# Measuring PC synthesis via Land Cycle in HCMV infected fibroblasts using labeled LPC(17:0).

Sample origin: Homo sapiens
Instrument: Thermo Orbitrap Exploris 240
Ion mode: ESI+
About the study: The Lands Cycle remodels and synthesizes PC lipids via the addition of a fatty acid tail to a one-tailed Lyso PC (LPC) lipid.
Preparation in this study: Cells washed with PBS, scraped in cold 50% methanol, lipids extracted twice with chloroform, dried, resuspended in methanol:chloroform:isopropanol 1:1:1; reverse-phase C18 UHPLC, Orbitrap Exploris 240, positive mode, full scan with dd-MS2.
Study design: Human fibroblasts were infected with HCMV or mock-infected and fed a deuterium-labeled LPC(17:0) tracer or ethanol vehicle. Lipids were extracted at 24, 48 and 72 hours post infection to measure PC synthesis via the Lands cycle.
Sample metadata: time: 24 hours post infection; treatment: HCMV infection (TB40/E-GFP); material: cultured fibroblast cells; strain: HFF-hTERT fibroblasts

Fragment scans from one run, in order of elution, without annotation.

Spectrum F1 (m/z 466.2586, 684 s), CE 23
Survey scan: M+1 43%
mz:202.0777 h:100; mz:83.1091 h:21; mz:178.1812 h:17; mz:66.0674 h:17; mz:148.8785 h:15; mz:201.9601 h:15; mz:287.7433 h:15; mz:100.0079 h:15; mz:277.0603 h:15; mz:289.3466 h:15; mz:58.9488 h:13

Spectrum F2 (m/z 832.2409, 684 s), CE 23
mz:355.0700 h:100; mz:299.0623 h:23; mz:202.0780 h:22; mz:221.0850 h:18; mz:561.4879 h:18; mz:429.0891 h:13; mz:415.0377 h:12; mz:281.0521 h:11; mz:239.0952 h:11; mz:503.1062 h:9; mz:295.1042 h:5; mz:424.7681 h:5; mz:729.0307 h:5; mz:806.5223 h:5; mz:236.7612 h:5

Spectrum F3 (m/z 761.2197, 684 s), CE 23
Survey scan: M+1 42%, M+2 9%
mz:184.0733 h:100; mz:202.0781 h:16; mz:299.0624 h:13; mz:301.0597 h:11; mz:432.0882 h:10; mz:300.0620 h:9; mz:431.0850 h:8; mz:506.1072 h:8; mz:505.1073 h:7; mz:355.0704 h:6; mz:357.0692 h:6; mz:430.0904 h:6; mz:281.0523 h:5; mz:429.0897 h:5; mz:416.0367 h:5; mz:149.0451 h:4; mz:450.7921 h:4; mz:361.0245 h:4; mz:302.0608 h:4; mz:617.4121 h:4

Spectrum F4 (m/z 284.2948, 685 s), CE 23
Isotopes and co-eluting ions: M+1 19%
mz:284.2946 h:100; mz:202.0779 h:1

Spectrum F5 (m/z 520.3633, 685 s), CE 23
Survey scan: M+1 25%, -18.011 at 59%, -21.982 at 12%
mz:202.0777 h:100; mz:171.8492 h:23; mz:101.9487 h:21; mz:185.9731 h:20; mz:66.9138 h:20; mz:67.9849 h:19

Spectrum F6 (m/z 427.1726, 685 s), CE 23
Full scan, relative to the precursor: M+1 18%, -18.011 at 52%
mz:427.1726 h:100; mz:202.0779 h:12; mz:83.0081 h:3; mz:82.0729 h:3; mz:390.3203 h:3; mz:140.0947 h:3

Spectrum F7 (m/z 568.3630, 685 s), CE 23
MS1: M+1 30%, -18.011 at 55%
mz:202.0774 h:100; mz:483.2717 h:40; mz:217.8763 h:23; mz:372.0107 h:21; mz:221.8181 h:20; mz:84.0799 h:20; mz:123.8874 h:20; mz:418.6833 h:20; mz:87.9295 h:19

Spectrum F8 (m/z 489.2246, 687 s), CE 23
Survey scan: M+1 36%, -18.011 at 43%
mz:489.2255 h:100; mz:202.0783 h:6; mz:377.1879 h:3; mz:418.9956 h:2; mz:433.2498 h:2; mz:187.0142 h:1; mz:101.8901 h:1; mz:63.0310 h:1; mz:64.9776 h:1; mz:155.0224 h:1

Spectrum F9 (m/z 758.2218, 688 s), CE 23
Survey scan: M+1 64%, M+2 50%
mz:299.0617 h:100; mz:429.0887 h:68; mz:503.1073 h:56; mz:415.0366 h:39; mz:359.0285 h:38; mz:355.0702 h:38; mz:281.0508 h:34; mz:239.0946 h:21; mz:221.0845 h:19; mz:184.0735 h:13; mz:202.0775 h:13; mz:167.0559 h:11; mz:225.0434 h:9; mz:149.0452 h:9; mz:341.0186 h:9; mz:758.2194 h:7; mz:295.1029 h:7; mz:429.1238 h:4; mz:369.1227 h:4

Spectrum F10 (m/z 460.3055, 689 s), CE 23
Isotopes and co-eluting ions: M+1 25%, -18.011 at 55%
mz:202.0780 h:100; mz:61.9533 h:28; mz:250.0681 h:26; mz:76.9509 h:24; mz:369.9110 h:23

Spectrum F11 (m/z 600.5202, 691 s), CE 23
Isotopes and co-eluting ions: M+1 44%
mz:202.0777 h:100; mz:415.2545 h:51; mz:149.1962 h:35; mz:482.8066 h:33; mz:406.0606 h:32; mz:133.0860 h:30; mz:257.2438 h:27

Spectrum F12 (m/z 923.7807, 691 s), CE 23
mz:202.0779 h:100; mz:203.0846 h:26; mz:307.6673 h:23; mz:135.0922 h:22; mz:845.1167 h:21; mz:138.9652 h:20

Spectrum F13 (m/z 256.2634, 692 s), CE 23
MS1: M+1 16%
mz:256.2633 h:100; mz:202.0772 h:1

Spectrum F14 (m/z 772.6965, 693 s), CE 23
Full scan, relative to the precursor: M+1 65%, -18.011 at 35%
mz:202.0779 h:100; mz:102.1279 h:40; mz:239.0951 h:23; mz:320.3332 h:21; mz:537.8369 h:19; mz:591.2241 h:18; mz:221.0844 h:18

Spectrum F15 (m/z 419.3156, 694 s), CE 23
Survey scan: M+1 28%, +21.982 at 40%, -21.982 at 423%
mz:202.0775 h:100; mz:363.1713 h:27; mz:143.0899 h:20; mz:209.1181 h:20; mz:79.0078 h:17; mz:87.0266 h:17

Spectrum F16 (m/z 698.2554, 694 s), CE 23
mz:102.1278 h:100; mz:202.0778 h:70; mz:509.4560 h:52; mz:239.0950 h:50; mz:537.4884 h:46; mz:369.1227 h:39; mz:295.1036 h:36; mz:221.0841 h:28; mz:397.3304 h:27; mz:299.0614 h:24; mz:481.4241 h:21; mz:425.3641 h:16; mz:453.3948 h:16; mz:528.0174 h:15; mz:438.1997 h:13; mz:141.9459 h:13; mz:541.7196 h:12

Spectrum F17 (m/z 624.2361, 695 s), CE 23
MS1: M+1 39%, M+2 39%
mz:202.0781 h:100; mz:239.0953 h:50; mz:295.1034 h:32; mz:183.1474 h:28; mz:187.0798 h:28; mz:554.1693 h:26; mz:194.1004 h:24; mz:398.4338 h:24; mz:418.2106 h:23; mz:191.1965 h:23; mz:159.8581 h:23; mz:175.9269 h:23

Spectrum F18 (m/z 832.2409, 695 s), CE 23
mz:355.0703 h:100; mz:299.0625 h:25; mz:202.0780 h:22; mz:429.0890 h:21; mz:503.1088 h:13; mz:221.0845 h:13; mz:239.0956 h:12; mz:415.0367 h:12; mz:281.0512 h:11; mz:832.2405 h:10; mz:533.4559 h:7; mz:721.4146 h:7; mz:807.3106 h:7; mz:782.1604 h:6; mz:324.1396 h:6; mz:328.1298 h:6; mz:577.1290 h:6

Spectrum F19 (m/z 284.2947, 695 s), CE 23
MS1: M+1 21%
mz:284.2947 h:100; mz:202.0779 h:1

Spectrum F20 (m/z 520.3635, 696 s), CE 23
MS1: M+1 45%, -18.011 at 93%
mz:202.0776 h:100; mz:416.0384 h:35; mz:203.0811 h:24; mz:393.2006 h:21; mz:225.7936 h:21

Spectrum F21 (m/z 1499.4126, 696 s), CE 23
mz:355.0699 h:100; mz:221.0841 h:79; mz:299.0618 h:64; mz:202.0781 h:59; mz:429.0884 h:59; mz:239.0947 h:54; mz:225.0432 h:38; mz:415.0365 h:31; mz:359.0291 h:28; mz:356.0703 h:25; mz:295.1039 h:22; mz:357.0673 h:20; mz:281.0524 h:19; mz:430.0876 h:16; mz:369.1237 h:15; mz:431.0869 h:14; mz:1495.2844 h:14; mz:223.0802 h:13; mz:222.0836 h:12; mz:312.1028 h:12; mz:282.0536 h:12; mz:609.6470 h:12

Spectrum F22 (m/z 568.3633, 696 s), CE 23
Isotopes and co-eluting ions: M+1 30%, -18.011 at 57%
mz:202.0773 h:100; mz:483.2719 h:29; mz:74.9948 h:21; mz:324.0931 h:20; mz:69.8953 h:20; mz:85.0825 h:20; mz:129.0176 h:20

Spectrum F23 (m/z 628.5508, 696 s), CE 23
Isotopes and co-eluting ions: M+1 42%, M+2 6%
mz:202.0770 h:100; mz:404.2759 h:23; mz:235.2601 h:22; mz:408.7451 h:22; mz:167.1001 h:22; mz:259.9531 h:21; mz:73.0104 h:21; mz:98.9312 h:20; mz:164.1727 h:20; mz:72.8903 h:19; mz:84.0373 h:18

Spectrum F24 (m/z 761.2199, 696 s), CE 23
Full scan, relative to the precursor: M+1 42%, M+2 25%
mz:184.0733 h:100; mz:202.0778 h:19; mz:300.0620 h:15; mz:299.0621 h:13; mz:301.0591 h:11; mz:431.0879 h:9; mz:506.1055 h:9; mz:355.0699 h:8; mz:281.0527 h:8; mz:302.0594 h:7; mz:432.0852 h:6; mz:505.1073 h:6; mz:418.0328 h:6; mz:504.1090 h:6; mz:357.0681 h:6; mz:430.0919 h:5; mz:356.0727 h:5; mz:429.0912 h:4

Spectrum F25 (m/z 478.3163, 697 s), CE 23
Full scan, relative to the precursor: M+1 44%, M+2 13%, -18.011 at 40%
mz:202.0781 h:100; mz:172.8947 h:20; mz:149.9301 h:19; mz:195.0306 h:19; mz:63.9519 h:19

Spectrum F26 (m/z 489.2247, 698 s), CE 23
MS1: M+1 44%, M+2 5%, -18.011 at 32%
mz:489.2255 h:100; mz:202.0778 h:6; mz:433.2506 h:4; mz:377.1886 h:2; mz:418.9944 h:2; mz:296.2436 h:1; mz:426.0302 h:1; mz:121.8850 h:1; mz:246.2798 h:1; mz:62.0157 h:1

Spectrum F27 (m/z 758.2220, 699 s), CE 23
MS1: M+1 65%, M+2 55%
mz:299.0618 h:100; mz:429.0889 h:66; mz:503.1069 h:54; mz:415.0367 h:47; mz:355.0703 h:42; mz:281.0515 h:31; mz:359.0293 h:30; mz:239.0953 h:19; mz:221.0842 h:15; mz:184.0734 h:14; mz:341.0179 h:13; mz:167.0560 h:12; mz:202.0781 h:11; mz:149.0451 h:9; mz:295.1046 h:8; mz:225.0435 h:8; mz:758.2255 h:4

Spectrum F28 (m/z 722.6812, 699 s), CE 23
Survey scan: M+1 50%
mz:202.0779 h:100; mz:663.4529 h:72; mz:485.2118 h:35; mz:176.9920 h:34; mz:635.7029 h:32; mz:98.9632 h:32; mz:457.3951 h:32

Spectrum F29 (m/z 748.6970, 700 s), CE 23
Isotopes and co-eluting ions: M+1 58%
mz:202.0779 h:100; mz:569.7345 h:23; mz:469.9101 h:22; mz:184.0737 h:22; mz:480.6956 h:20; mz:746.3511 h:19; mz:634.9010 h:19; mz:85.8853 h:18

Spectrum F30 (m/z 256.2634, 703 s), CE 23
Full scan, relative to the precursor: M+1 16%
mz:256.2633 h:100; mz:202.0781 h:1

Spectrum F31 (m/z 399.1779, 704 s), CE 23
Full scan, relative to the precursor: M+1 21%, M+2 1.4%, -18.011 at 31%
mz:399.1778 h:100; mz:202.0779 h:2; mz:116.1070 h:1; mz:134.1175 h:1; mz:380.3525 h:1; mz:381.3545 h:1

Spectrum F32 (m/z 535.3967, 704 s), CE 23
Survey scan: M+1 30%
mz:535.3968 h:100; mz:202.0780 h:6; mz:299.0624 h:3; mz:415.0371 h:3; mz:335.9093 h:2; mz:281.0525 h:2

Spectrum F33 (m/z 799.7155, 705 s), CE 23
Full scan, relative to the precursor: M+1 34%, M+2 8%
mz:102.1278 h:100; mz:525.4780 h:65; mz:526.4828 h:43; mz:202.0783 h:38; mz:554.5143 h:31; mz:553.5120 h:30; mz:524.4764 h:29; mz:552.5073 h:17; mz:693.6349 h:10; mz:708.4454 h:10; mz:131.8999 h:10; mz:470.8980 h:10; mz:174.0592 h:10; mz:443.8963 h:9; mz:756.4269 h:9; mz:242.0049 h:9; mz:607.0132 h:9

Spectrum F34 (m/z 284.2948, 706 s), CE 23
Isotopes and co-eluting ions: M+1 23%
mz:284.2948 h:100; mz:202.0778 h:1

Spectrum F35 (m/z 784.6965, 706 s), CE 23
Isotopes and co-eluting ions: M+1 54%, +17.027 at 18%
mz:202.0779 h:100; mz:88.1123 h:80; mz:184.0735 h:33; mz:207.9978 h:30; mz:341.9619 h:24; mz:624.6685 h:21; mz:131.0069 h:20; mz:257.7671 h:19; mz:147.8155 h:17; mz:95.9634 h:17; mz:257.0410 h:17

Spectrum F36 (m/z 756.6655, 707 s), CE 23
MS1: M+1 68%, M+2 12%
mz:202.0780 h:100; mz:465.3808 h:29; mz:252.2013 h:28; mz:722.4896 h:27; mz:318.0168 h:27; mz:226.0604 h:25; mz:270.1305 h:25

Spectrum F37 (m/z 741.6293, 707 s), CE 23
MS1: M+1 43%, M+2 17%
mz:202.0780 h:100; mz:660.4336 h:25; mz:617.3730 h:24; mz:217.8192 h:22; mz:107.9800 h:21

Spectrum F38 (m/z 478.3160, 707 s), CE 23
mz:202.0779 h:100; mz:107.9861 h:30; mz:97.0063 h:29; mz:113.0870 h:27; mz:138.0159 h:27; mz:50.8996 h:27; mz:333.8533 h:26

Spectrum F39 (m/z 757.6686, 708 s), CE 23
mz:299.0620 h:100; mz:429.0891 h:70; mz:503.1071 h:57; mz:355.0700 h:41; mz:415.0371 h:35; mz:281.0512 h:34; mz:359.0287 h:33; mz:221.0845 h:17; mz:239.0946 h:16; mz:202.0781 h:12; mz:149.0452 h:11; mz:225.0432 h:9; mz:167.0557 h:8; mz:341.0188 h:7; mz:295.1041 h:7; mz:184.0733 h:5

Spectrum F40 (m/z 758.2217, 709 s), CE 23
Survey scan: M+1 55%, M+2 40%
mz:299.0619 h:100; mz:429.0893 h:72; mz:503.1073 h:56; mz:355.0705 h:44; mz:415.0369 h:43; mz:281.0509 h:39; mz:359.0288 h:38; mz:239.0948 h:18; mz:184.0733 h:18; mz:221.0849 h:16; mz:149.0452 h:14; mz:225.0435 h:12; mz:341.0190 h:12; mz:758.2216 h:10; mz:202.0783 h:10; mz:167.0557 h:10; mz:295.1038 h:8; mz:369.1235 h:7; mz:475.0043 h:4

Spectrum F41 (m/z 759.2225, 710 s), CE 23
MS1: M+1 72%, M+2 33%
mz:299.0621 h:100; mz:504.1083 h:58; mz:300.0625 h:52; mz:430.0888 h:51; mz:429.0885 h:50; mz:503.1070 h:35; mz:184.0735 h:34; mz:359.0295 h:34; mz:281.0508 h:34; mz:355.0698 h:33; mz:356.0703 h:32; mz:202.0775 h:31; mz:415.0345 h:28; mz:239.0950 h:27; mz:360.0302 h:24; mz:416.0376 h:24; mz:282.0533 h:19; mz:149.0452 h:18; mz:221.0849 h:15; mz:225.0434 h:13; mz:167.0556 h:13; mz:341.0187 h:13

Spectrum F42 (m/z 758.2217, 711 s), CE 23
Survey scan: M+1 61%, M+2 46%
mz:184.0734 h:100; mz:299.0620 h:72; mz:505.1056 h:40; mz:431.0869 h:32; mz:300.0619 h:27; mz:417.0354 h:26; mz:355.0708 h:25; mz:301.0603 h:23; mz:359.0298 h:22; mz:202.0782 h:22; mz:281.0516 h:21; mz:429.0899 h:20; mz:357.0685 h:20; mz:430.0902 h:18; mz:361.0268 h:18; mz:415.0379 h:17; mz:239.0957 h:16; mz:416.0376 h:16; mz:503.1075 h:15; mz:504.1092 h:14; mz:360.0293 h:13; mz:356.0727 h:12

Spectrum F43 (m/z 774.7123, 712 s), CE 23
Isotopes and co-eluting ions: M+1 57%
mz:102.1277 h:100; mz:202.0780 h:68; mz:184.0740 h:24; mz:271.2081 h:19; mz:221.0842 h:18; mz:272.0800 h:18; mz:674.2825 h:17; mz:258.2026 h:16

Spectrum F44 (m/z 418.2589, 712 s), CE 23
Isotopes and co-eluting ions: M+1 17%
mz:202.0780 h:100; mz:145.0282 h:22; mz:87.1223 h:19; mz:96.0763 h:19

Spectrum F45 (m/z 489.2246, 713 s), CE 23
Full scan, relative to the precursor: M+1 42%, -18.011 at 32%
mz:489.2257 h:100; mz:202.0778 h:6; mz:433.2505 h:4; mz:187.8635 h:2; mz:377.1882 h:2; mz:367.2114 h:1; mz:64.9711 h:1; mz:115.9075 h:1; mz:129.1514 h:1; mz:379.7467 h:1; mz:167.1600 h:1; mz:394.8293 h:1; mz:73.0935 h:1

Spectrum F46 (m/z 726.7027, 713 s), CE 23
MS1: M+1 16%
mz:102.1278 h:100; mz:202.0782 h:65; mz:363.2905 h:58; mz:537.4876 h:31; mz:425.3621 h:28; mz:364.2635 h:25; mz:509.4581 h:22; mz:203.0816 h:21; mz:85.0984 h:18; mz:661.4147 h:18; mz:80.0678 h:16; mz:288.9927 h:14; mz:272.9867 h:14

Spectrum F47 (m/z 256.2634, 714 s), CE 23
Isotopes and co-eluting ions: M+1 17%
mz:256.2633 h:100; mz:202.0780 h:1

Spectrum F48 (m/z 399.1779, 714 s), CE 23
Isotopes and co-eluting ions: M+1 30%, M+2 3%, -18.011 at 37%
mz:399.1778 h:100; mz:134.1174 h:2; mz:202.0777 h:2; mz:116.1070 h:1; mz:380.3525 h:1; mz:381.3562 h:1

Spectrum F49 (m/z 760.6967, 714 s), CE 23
mz:184.0734 h:100; mz:299.0620 h:53; mz:301.0594 h:38; mz:202.0779 h:30; mz:431.0881 h:30; mz:505.1096 h:27; mz:300.0628 h:26; mz:355.0717 h:23; mz:417.0357 h:22; mz:429.0891 h:22; mz:430.0895 h:20; mz:281.0514 h:19; mz:504.1087 h:18; mz:357.0699 h:17; mz:359.0301 h:17; mz:503.1098 h:17; mz:361.0283 h:15; mz:415.0372 h:15; mz:416.0382 h:14; mz:239.0954 h:13; mz:360.0294 h:12; mz:283.0489 h:12

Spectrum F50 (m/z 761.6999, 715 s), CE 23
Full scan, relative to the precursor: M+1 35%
mz:184.0735 h:100; mz:202.0776 h:69; mz:300.0632 h:37; mz:505.1085 h:35; mz:301.0600 h:35; mz:299.0626 h:35; mz:417.0344 h:29; mz:432.0862 h:29; mz:431.0876 h:28; mz:357.0686 h:26; mz:281.0522 h:23; mz:507.1055 h:20; mz:506.1083 h:19; mz:430.0906 h:18; mz:302.0622 h:15; mz:355.0704 h:15; mz:645.6990 h:13; mz:595.5603 h:13; mz:416.0384 h:13; mz:468.1726 h:13; mz:307.0370 h:13; mz:433.0854 h:13

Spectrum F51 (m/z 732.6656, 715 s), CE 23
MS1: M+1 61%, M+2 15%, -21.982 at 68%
mz:184.0733 h:100; mz:202.0779 h:59; mz:112.1032 h:13; mz:203.0824 h:12; mz:585.0425 h:12; mz:165.0399 h:12; mz:83.1071 h:11; mz:133.9964 h:11; mz:179.1982 h:11; mz:381.7589 h:11; mz:317.3189 h:11; mz:82.9207 h:11; mz:163.1280 h:11; mz:647.5255 h:11; mz:700.1934 h:11; mz:146.0652 h:10; mz:202.9976 h:10

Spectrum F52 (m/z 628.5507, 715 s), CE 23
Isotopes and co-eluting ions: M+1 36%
mz:202.0781 h:100; mz:133.0858 h:42; mz:271.1918 h:39; mz:145.1623 h:39; mz:416.3150 h:37; mz:174.2095 h:35; mz:335.2077 h:33; mz:91.1012 h:32; mz:318.7102 h:32; mz:74.0670 h:31

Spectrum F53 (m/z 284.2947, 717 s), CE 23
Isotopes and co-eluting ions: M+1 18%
mz:284.2946 h:100; mz:202.0781 h:1

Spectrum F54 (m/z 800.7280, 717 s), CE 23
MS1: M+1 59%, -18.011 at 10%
mz:102.1277 h:100; mz:202.0776 h:38; mz:229.0077 h:10; mz:153.0168 h:8; mz:240.9905 h:8; mz:457.5406 h:8; mz:293.2891 h:8

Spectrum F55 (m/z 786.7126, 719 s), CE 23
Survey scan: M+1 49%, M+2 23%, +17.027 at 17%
mz:184.0735 h:100; mz:202.0781 h:38; mz:88.1120 h:10; mz:240.1875 h:10; mz:176.2049 h:9; mz:502.5600 h:9; mz:232.0559 h:9

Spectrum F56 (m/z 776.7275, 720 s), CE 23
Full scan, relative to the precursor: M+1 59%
mz:202.0777 h:100; mz:385.2739 h:40; mz:102.1279 h:33; mz:174.0945 h:21; mz:331.7474 h:21; mz:276.6953 h:20; mz:499.4024 h:20; mz:318.1536 h:20; mz:201.9236 h:19; mz:147.8704 h:19; mz:420.3186 h:18; mz:388.9433 h:18

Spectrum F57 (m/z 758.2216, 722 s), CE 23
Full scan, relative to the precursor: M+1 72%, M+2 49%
mz:299.0618 h:100; mz:429.0889 h:65; mz:503.1075 h:48; mz:415.0370 h:41; mz:355.0700 h:40; mz:359.0287 h:39; mz:281.0511 h:32; mz:239.0954 h:20; mz:149.0452 h:15; mz:202.0776 h:13; mz:221.0850 h:12; mz:225.0429 h:12; mz:167.0557 h:11; mz:184.0736 h:10; mz:341.0187 h:9; mz:295.1040 h:9; mz:758.2244 h:9; mz:429.1244 h:5

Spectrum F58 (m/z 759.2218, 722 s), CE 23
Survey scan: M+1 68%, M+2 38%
mz:299.0620 h:100; mz:504.1087 h:64; mz:300.0623 h:55; mz:429.0891 h:52; mz:430.0898 h:47; mz:281.0515 h:42; mz:184.0734 h:42; mz:355.0693 h:35; mz:416.0361 h:33; mz:415.0355 h:30; mz:202.0778 h:28; mz:503.1076 h:26; mz:359.0296 h:25; mz:356.0717 h:23; mz:360.0301 h:22; mz:221.0854 h:19; mz:239.0952 h:19; mz:167.0558 h:16; mz:759.2240 h:14; mz:149.0452 h:13; mz:282.0527 h:13; mz:225.0437 h:13

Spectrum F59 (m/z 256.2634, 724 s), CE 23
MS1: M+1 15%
mz:256.2632 h:100; mz:202.0778 h:1

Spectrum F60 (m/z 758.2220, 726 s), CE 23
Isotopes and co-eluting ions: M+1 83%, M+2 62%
mz:184.0734 h:100; mz:299.0619 h:84; mz:301.0592 h:38; mz:505.1062 h:33; mz:431.0865 h:30; mz:429.0897 h:28; mz:300.0621 h:25; mz:503.1074 h:24; mz:202.0782 h:21; mz:355.0702 h:21; mz:221.0848 h:20; mz:239.0954 h:20; mz:357.0692 h:19; mz:417.0359 h:18; mz:361.0268 h:17; mz:283.0490 h:17; mz:359.0292 h:17; mz:430.0906 h:17; mz:415.0385 h:15; mz:281.0521 h:14; mz:504.1057 h:13; mz:360.0287 h:13
